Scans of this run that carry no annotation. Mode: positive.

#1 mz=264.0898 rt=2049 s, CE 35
MAJOR (25-100%): 249.009.

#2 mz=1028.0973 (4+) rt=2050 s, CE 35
MAJOR (25-100%): 510.363 535.167 789.450 839.186 851.309 860.254 861.057 891.978 911.954 950.493 1007.068 1104.590 1135.110 1163.227 1190.907 1206.887 1256.291 1257.209.

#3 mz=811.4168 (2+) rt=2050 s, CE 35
MINOR (0-25%): 666.098 680.963 722.505 728.040 737.926 793.221 794.132 801.989 1065.445 1066.479 1165.585 1221.535 1222.554. MAJOR (25-100%): 680.073 736.303 737.028 788.183 1164.556.

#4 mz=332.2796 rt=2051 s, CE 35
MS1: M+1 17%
MINOR (0-25%): 296.229. MAJOR (25-100%): 314.234.

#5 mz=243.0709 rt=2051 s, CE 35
MINOR (0-25%): 97.046 116.096 131.171 137.160 154.913 159.204 179.121 182.837 199.106 215.048 223.118 227.154 233.910 235.814 239.077. MAJOR (25-100%): 201.848 225.178 235.129.

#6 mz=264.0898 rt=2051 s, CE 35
MAJOR (25-100%): 248.964.

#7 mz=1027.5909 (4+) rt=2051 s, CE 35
MINOR (0-25%): 325.244 350.944 458.307 509.829 536.086 675.290 718.219 950.762 991.996 997.957 1095.128 1269.804 1514.609. MAJOR (25-100%): 850.615 851.399 860.139 865.563 1010.877.

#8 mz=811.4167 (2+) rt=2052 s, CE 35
MINOR (0-25%): 666.060 722.669 728.168 787.834 788.551 793.121 801.752 994.429 1065.504 1066.585 1165.565 1221.571 1222.604. MAJOR (25-100%): 679.807 680.548 736.357 737.069 1164.558.

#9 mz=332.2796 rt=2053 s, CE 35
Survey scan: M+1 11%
MINOR (0-25%): 296.365. MAJOR (25-100%): 314.196.

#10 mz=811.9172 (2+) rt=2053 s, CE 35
MINOR (0-25%): 666.241 667.024 681.080 722.861 723.571 728.124 788.575 793.671 802.595 1065.470 1066.467 1164.458 1165.501 1166.555 1222.620. MAJOR (25-100%): 680.313 736.834 737.606.

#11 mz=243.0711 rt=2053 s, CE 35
MINOR (0-25%): 143.146 145.170 165.122 173.128 183.010 185.051 196.988 205.165 207.162 211.006 214.935 226.150 227.187 229.111. MAJOR (25-100%): 202.003 221.905 225.164 235.068.

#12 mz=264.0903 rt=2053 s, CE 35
MINOR (0-25%): 235.758. MAJOR (25-100%): 249.073.

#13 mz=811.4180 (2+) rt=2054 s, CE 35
MINOR (0-25%): 666.083 722.576 723.476 727.742 737.522 787.860 788.600 793.163 801.879 1065.474 1066.559 1164.527 1165.539 1221.623 1222.658. MAJOR (25-100%): 679.837 680.498 736.597.

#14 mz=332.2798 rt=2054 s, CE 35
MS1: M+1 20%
MINOR (0-25%): 296.223. MAJOR (25-100%): 314.205.

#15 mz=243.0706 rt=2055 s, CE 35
MINOR (0-25%): 88.032 165.006 183.003 207.266 219.871 221.043 226.079 233.930. MAJOR (25-100%): 201.925 225.182 234.912.

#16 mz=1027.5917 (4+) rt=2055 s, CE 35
MINOR (0-25%): 947.722 981.646 997.869 1232.401 1234.916. MAJOR (25-100%): 723.026 799.754 834.260 851.162 859.840 882.452 950.475 959.454 980.380 1009.083 1255.755 1256.395 1276.248.

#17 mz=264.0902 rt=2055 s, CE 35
MINOR (0-25%): 218.013 246.239. MAJOR (25-100%): 249.005.

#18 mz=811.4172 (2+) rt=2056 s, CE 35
MINOR (0-25%): 666.018 680.957 722.626 727.782 737.509 787.964 788.691 793.237 801.660 994.484 1065.480 1066.420 1164.544 1165.560 1221.623 1222.583. MAJOR (25-100%): 680.078 736.576.

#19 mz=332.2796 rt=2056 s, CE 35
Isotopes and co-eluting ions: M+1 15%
MINOR (0-25%): 296.225. MAJOR (25-100%): 314.210.

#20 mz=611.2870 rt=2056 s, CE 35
MINOR (0-25%): 195.074 196.187 236.185 365.226 366.207 368.277 369.225 399.229 436.164 437.117 450.206 579.287 593.199. MAJOR (25-100%): 397.243 398.241 448.161 449.215 578.230.

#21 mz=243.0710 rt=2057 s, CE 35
MINOR (0-25%): 88.045 102.037 123.069 129.060 168.860 172.221 187.195 189.119 197.111 214.874 219.843 222.125 227.046 228.973 233.751. MAJOR (25-100%): 201.971 225.157 234.954.

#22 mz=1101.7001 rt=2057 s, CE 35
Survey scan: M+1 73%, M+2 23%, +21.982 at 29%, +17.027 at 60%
MINOR (0-25%): 339.171 487.214 607.198 608.338 632.278 891.607 892.389 971.393 1043.719 1083.700. MAJOR (25-100%): 485.313 486.268 647.304 648.393 665.312 666.303 1044.570 1084.603.

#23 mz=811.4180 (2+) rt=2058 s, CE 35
MINOR (0-25%): 666.048 680.961 722.382 723.037 727.684 737.498 788.121 793.531 802.023 994.535 1065.498 1066.523 1164.504 1165.557 1221.573 1222.611. MAJOR (25-100%): 680.081 736.582.

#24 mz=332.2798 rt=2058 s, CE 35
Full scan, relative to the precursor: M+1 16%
MINOR (0-25%): 296.231. MAJOR (25-100%): 314.239.

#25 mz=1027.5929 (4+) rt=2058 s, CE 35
MAJOR (25-100%): 683.098 686.278 698.572 817.308 850.340 860.228 931.141 941.150 969.431 972.523 984.875 991.632 993.829 998.103 1009.705 1134.447 1182.014 1256.708.

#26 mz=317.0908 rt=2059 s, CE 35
MINOR (0-25%): 242.222 263.322 281.321 299.305. MAJOR (25-100%): 280.274 298.270.

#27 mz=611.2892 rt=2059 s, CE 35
MINOR (0-25%): 195.077 196.091 236.141 365.184 366.207 368.189 369.254 399.281 436.286 437.210 450.304 579.270 593.192. MAJOR (25-100%): 397.218 398.245 448.252 449.231 578.310.

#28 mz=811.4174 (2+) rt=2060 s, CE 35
MINOR (0-25%): 666.128 679.860 722.667 723.514 727.698 737.544 788.158 789.204 792.969 793.844 801.885 994.432 1065.524 1164.570 1165.511 1221.566. MAJOR (25-100%): 680.537 736.617.

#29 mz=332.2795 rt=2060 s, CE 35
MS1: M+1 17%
MINOR (0-25%): 268.247 296.285. MAJOR (25-100%): 314.216.

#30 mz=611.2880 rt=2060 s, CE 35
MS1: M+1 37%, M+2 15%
MINOR (0-25%): 195.160 196.184 236.127 365.187 366.201 368.198 369.219 399.274 436.235 437.175 450.292 579.314 593.227. MAJOR (25-100%): 397.266 398.238 448.207 449.226 578.281.

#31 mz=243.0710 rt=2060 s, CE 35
MINOR (0-25%): 77.030 88.076 102.087 157.927 159.178 165.064 183.216 193.250 198.962 207.245 210.927 215.065 219.977 234.127 237.128. MAJOR (25-100%): 201.900 225.202 235.262.

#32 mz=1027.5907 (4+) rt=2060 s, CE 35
MINOR (0-25%): 663.523 853.921 883.183 893.032 940.341 1064.226 1146.859 1354.536. MAJOR (25-100%): 938.800 964.868 969.557 988.825 991.103 993.116 997.685 998.324 1115.221 1199.738.

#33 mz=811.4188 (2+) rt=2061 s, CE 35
MINOR (0-25%): 666.077 680.997 722.629 727.712 737.599 787.886 788.624 793.284 794.221 801.687 994.544 1065.532 1164.517 1165.537 1221.498 1222.556. MAJOR (25-100%): 680.122 736.608.

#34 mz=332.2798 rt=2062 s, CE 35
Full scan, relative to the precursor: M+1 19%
MINOR (0-25%): 268.244 296.349. MAJOR (25-100%): 314.198.

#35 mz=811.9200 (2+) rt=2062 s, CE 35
MINOR (0-25%): 666.531 681.094 722.794 723.496 728.207 738.043 788.487 793.760 802.219 1065.506 1066.476 1164.666 1165.549 1166.540 1221.606 1222.558. MAJOR (25-100%): 680.315 736.971.

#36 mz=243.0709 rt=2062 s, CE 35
MINOR (0-25%): 77.067 102.115 107.119 129.151 145.077 155.133 165.192 183.089 186.033 207.175 215.109 220.194 221.112. MAJOR (25-100%): 202.015 225.180 234.231.

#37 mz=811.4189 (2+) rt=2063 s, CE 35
MINOR (0-25%): 666.000 680.927 722.413 723.054 727.693 737.573 788.095 789.054 793.224 794.083 801.768 1065.504 1164.532 1165.551 1221.545 1222.552. MAJOR (25-100%): 680.079 736.630.

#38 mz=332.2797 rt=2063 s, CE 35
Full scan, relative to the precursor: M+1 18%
MINOR (0-25%): 268.215 296.274. MAJOR (25-100%): 314.230.

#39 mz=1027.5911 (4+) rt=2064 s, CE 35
MINOR (0-25%): 853.798 933.186 940.186 969.161 989.063 989.839 990.841 991.697 1062.381 1065.283 1114.762 1198.948 1199.876 1200.898 1354.316. MAJOR (25-100%): 993.164 997.646 998.526.

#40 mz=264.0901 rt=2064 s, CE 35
MINOR (0-25%): 246.307. MAJOR (25-100%): 249.033.

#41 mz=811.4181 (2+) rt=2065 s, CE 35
MINOR (0-25%): 665.814 666.576 681.060 722.418 723.069 727.710 737.546 788.088 793.182 794.037 801.643 994.448 1065.494 1164.579 1165.614 1221.614. MAJOR (25-100%): 680.105 736.614.

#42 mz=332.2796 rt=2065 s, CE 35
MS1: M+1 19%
MINOR (0-25%): 268.317 296.305. MAJOR (25-100%): 314.172.

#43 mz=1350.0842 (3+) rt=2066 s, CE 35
MINOR (0-25%): 488.954 652.201 765.186 1095.301 1133.121 1199.099 1403.269 1476.651 1477.483 1633.124 1698.953 1780.325. MAJOR (25-100%): 1642.258 1642.929.

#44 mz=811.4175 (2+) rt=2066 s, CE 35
MINOR (0-25%): 665.988 681.021 722.404 723.137 727.834 737.902 788.970 793.779 801.747 1065.540 1165.534 1221.550 1222.587. MAJOR (25-100%): 680.073 736.304 737.051 788.093 1164.571.

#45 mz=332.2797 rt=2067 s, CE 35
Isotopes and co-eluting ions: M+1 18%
MINOR (0-25%): 268.280 296.217. MAJOR (25-100%): 314.210.

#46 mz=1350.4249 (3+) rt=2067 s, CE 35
MINOR (0-25%): 488.942 651.987 765.104 1095.170 1132.899 1403.025 1476.563 1477.285 1550.322 1643.528 1698.912. MAJOR (25-100%): 1641.844 1642.473.

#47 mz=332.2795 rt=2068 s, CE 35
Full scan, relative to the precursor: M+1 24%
MINOR (0-25%): 268.220 296.309. MAJOR (25-100%): 314.206.

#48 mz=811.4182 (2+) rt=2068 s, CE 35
MINOR (0-25%): 665.803 666.561 722.572 737.513 787.917 788.626 793.157 801.764 994.478 1065.455 1066.433 1164.614 1165.623 1221.535 1222.662. MAJOR (25-100%): 679.802 680.489 736.558.

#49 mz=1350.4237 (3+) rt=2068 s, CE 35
MINOR (0-25%): 652.164 765.112 1095.277 1132.982 1198.979 1402.976 1476.624 1477.539 1698.835 1699.498. MAJOR (25-100%): 1642.338.

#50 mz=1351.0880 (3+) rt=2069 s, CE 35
MINOR (0-25%): 652.086 765.075 1133.244 1198.787 1199.465 1403.223 1404.001 1477.141 1550.672 1642.086 1699.500. MAJOR (25-100%): 1642.861.

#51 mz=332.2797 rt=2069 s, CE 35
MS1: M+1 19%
MINOR (0-25%): 268.161 296.257. MAJOR (25-100%): 314.186.

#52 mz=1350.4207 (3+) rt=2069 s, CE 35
MINOR (0-25%): 489.255 652.009 653.137 765.169 1132.855 1198.967 1403.182 1476.615 1698.848. MAJOR (25-100%): 1641.930 1642.629.

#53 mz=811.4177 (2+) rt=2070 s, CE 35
MINOR (0-25%): 666.096 666.907 680.970 722.327 723.020 737.487 788.138 788.969 793.718 801.674 1065.523 1066.509 1164.546 1165.604 1221.579 1222.543. MAJOR (25-100%): 680.079 736.553.

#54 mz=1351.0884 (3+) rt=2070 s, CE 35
MINOR (0-25%): 488.957 652.028 765.059 1095.358 1133.217 1199.160 1403.177 1476.587 1477.391 1550.450 1699.357 1780.743. MAJOR (25-100%): 1642.178 1642.980.

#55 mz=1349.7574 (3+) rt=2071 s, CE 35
MINOR (0-25%): 652.112 765.160 1095.224 1132.752 1198.727 1403.194 1476.196 1476.828 1698.722. MAJOR (25-100%): 1642.280.

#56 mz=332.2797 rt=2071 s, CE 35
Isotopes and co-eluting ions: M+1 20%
MINOR (0-25%): 296.226. MAJOR (25-100%): 314.236.

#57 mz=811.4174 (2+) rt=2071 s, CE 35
MINOR (0-25%): 666.105 681.063 722.389 723.094 737.479 787.915 788.608 793.239 801.696 994.537 1065.445 1066.477 1164.536 1165.564 1221.509 1222.610. MAJOR (25-100%): 680.112 736.614.

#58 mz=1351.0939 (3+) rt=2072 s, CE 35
MINOR (0-25%): 651.986 1095.462 1133.276 1199.211 1403.058 1403.906 1476.664 1477.467 1641.849 1699.177. MAJOR (25-100%): 1642.799.

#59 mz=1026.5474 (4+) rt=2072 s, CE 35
MINOR (0-25%): 853.618 882.576 924.590 929.644 938.738 964.311 986.016 988.557 991.758 1061.714 1064.218 1113.710 1198.925 1353.926. MAJOR (25-100%): 968.881 990.772 992.763 997.157.

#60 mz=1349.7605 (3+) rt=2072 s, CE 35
MINOR (0-25%): 489.188 652.199 765.154 1095.312 1132.818 1198.899 1243.134 1402.964 1476.553 1550.353 1641.816 1698.825. MAJOR (25-100%): 1642.423.

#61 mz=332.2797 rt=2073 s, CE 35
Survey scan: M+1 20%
MINOR (0-25%): 296.300. MAJOR (25-100%): 314.208.

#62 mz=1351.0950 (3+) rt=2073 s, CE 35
MINOR (0-25%): 652.023 765.172 1133.130 1199.240 1403.448 1476.518 1477.231 1641.830 1699.388. MAJOR (25-100%): 1642.842.

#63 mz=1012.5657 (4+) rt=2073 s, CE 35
MINOR (0-25%): 489.212 651.957 653.048 765.121 766.090 902.760 903.371 936.135 984.751 1064.276 1096.552 1113.976 1186.685 1187.437 1199.342 1353.519. MAJOR (25-100%): 1095.371 1133.049.

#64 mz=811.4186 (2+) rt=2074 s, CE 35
MINOR (0-25%): 665.995 681.013 722.566 788.905 793.115 794.060 801.644 994.520 1065.454 1066.485 1164.581 1165.540 1221.632 1222.551. MAJOR (25-100%): 680.044 736.375 737.067 788.144.

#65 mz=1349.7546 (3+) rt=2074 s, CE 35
MINOR (0-25%): 489.076 652.024 765.102 1095.159 1132.856 1199.028 1403.425 1476.675 1633.493 1641.744 1698.846. MAJOR (25-100%): 1642.439.

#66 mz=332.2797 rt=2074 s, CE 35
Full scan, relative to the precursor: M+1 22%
MINOR (0-25%): 296.273. MAJOR (25-100%): 314.215.

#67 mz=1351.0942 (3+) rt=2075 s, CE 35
MINOR (0-25%): 488.952 652.004 653.103 765.096 766.079 1095.496 1133.206 1199.367 1403.697 1476.649 1477.331 1643.490 1698.979 1699.770. MAJOR (25-100%): 1642.594.

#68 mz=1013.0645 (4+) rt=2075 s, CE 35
MINOR (0-25%): 652.130 765.174 826.673 935.753 984.536 990.585 1064.760 1096.343 1113.944 1198.879. MAJOR (25-100%): 1095.165 1132.773 1187.112.

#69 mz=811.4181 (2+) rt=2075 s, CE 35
MINOR (0-25%): 666.065 681.062 722.573 727.726 728.603 737.524 788.163 788.980 793.601 801.689 1065.401 1164.499 1165.538 1166.590 1221.558 1222.649. MAJOR (25-100%): 680.076 736.600.

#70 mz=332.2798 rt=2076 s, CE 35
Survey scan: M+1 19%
MINOR (0-25%): 296.322. MAJOR (25-100%): 314.192.

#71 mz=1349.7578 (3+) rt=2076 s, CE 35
MINOR (0-25%): 652.130 765.131 1132.751 1198.880 1402.984 1476.645 1593.720 1698.726. MAJOR (25-100%): 1642.278.

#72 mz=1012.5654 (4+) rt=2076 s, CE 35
MINOR (0-25%): 652.248 765.204 850.705 935.719 984.624 990.818 1056.013 1064.605 1096.417 1113.554 1114.431 1187.108 1187.882 1198.744 1263.297 1353.372. MAJOR (25-100%): 1095.257 1132.806.

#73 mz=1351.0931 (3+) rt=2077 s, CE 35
MINOR (0-25%): 489.044 651.975 765.230 766.120 1095.569 1133.309 1198.900 1403.206 1476.746 1477.437 1699.454. MAJOR (25-100%): 1642.124 1642.918.

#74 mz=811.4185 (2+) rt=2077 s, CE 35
MINOR (0-25%): 666.019 722.720 728.116 787.835 788.575 793.120 794.056 802.059 1065.453 1066.469 1164.573 1165.601 1221.603 1222.662. MAJOR (25-100%): 679.806 680.547 736.409 737.043.

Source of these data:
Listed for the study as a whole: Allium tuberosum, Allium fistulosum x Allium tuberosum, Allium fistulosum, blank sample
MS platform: LTQ-FT (Thermo Fisher Scientific)
Run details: tissue: leaf; cultivar: Nakamidori; organism: Allium fistulosum x Allium tuberosum
Study: Comaparaive metabolite analysis of three Allium species
Accession: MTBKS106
